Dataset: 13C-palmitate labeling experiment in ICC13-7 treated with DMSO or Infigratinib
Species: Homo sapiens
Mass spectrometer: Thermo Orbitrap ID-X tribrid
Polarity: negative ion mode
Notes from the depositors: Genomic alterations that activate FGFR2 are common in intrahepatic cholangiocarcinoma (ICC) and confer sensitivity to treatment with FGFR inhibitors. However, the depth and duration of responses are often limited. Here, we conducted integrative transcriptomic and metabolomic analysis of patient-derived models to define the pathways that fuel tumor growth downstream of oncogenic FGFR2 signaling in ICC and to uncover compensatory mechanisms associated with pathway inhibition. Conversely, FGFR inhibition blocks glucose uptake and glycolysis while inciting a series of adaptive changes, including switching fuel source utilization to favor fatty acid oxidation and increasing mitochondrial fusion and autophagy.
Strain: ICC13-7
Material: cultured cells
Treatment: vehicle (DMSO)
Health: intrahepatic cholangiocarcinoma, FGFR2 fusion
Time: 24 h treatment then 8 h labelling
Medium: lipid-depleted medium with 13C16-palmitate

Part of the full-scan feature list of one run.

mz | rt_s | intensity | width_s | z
152.002 | 443 | 1.8e5 | 17 | 1
168.067 | 443 | 8.0e4 | 18 | 1
467.187 | 443 | 7.9e4 | 31 | -
175.043 | 444 | 1.3e6 | 5 | 1
128.035 | 444 | 3.1e5 | 5 | -
124.991 | 444 | 1.6e5 | 8 | -
103.015 | 444 | 1.4e5 | 5 | -
103.040 | 444 | 9.4e4 | 10 | -
289.102 | 446 | 1.1e6 | 19 | -
116.929 | 446 | 1.0e6 | 7 | -
187.042 | 446 | 1.2e6 | 10 | 1
124.991 | 446 | 3.8e5 | 12 | -
103.015 | 448 | 6.5e5 | 7 | -
128.035 | 448 | 5.7e5 | 12 | -
186.046 | 448 | 5.1e5 | 7 | 1
228.127 | 448 | 1.8e5 | 19 | 1
307.112 | 448 | 1.1e5 | 14 | 1
186.046 | 450 | 4.9e5 | 14 | 1
116.929 | 451 | 9.4e5 | 17 | -
186.046 | 451 | 4.3e5 | 20 | 1
128.035 | 451 | 3.4e5 | 8 | 1
160.062 | 451 | 2.3e5 | 12 | -
124.991 | 451 | 1.7e5 | 12 | -
218.103 | 453 | 1.1e6 | 14 | -
215.090 | 453 | 3.4e5 | 31 | 1
134.895 | 453 | 9.8e4 | 17 | -
100.986 | 453 | 8.7e4 | 12 | -
162.068 | 453 | 7.5e4 | 7 | -
175.043 | 453 | 1.5e6 | 3 | -
187.042 | 453 | 1.1e6 | 7 | -
124.991 | 453 | 3.6e5 | 7 | -
143.057 | 455 | 2.6e5 | 25 | -
160.062 | 456 | 2.1e5 | 8 | -
114.936 | 456 | 8.0e4 | 45 | -
128.035 | 457 | 5.7e5 | 9 | -
176.047 | 457 | 2.4e5 | 7 | -
128.035 | 458 | 3.7e5 | 9 | -
186.045 | 458 | 2.9e5 | 9 | -
124.991 | 458 | 1.8e5 | 5 | -
152.002 | 458 | 1.3e5 | 5 | -
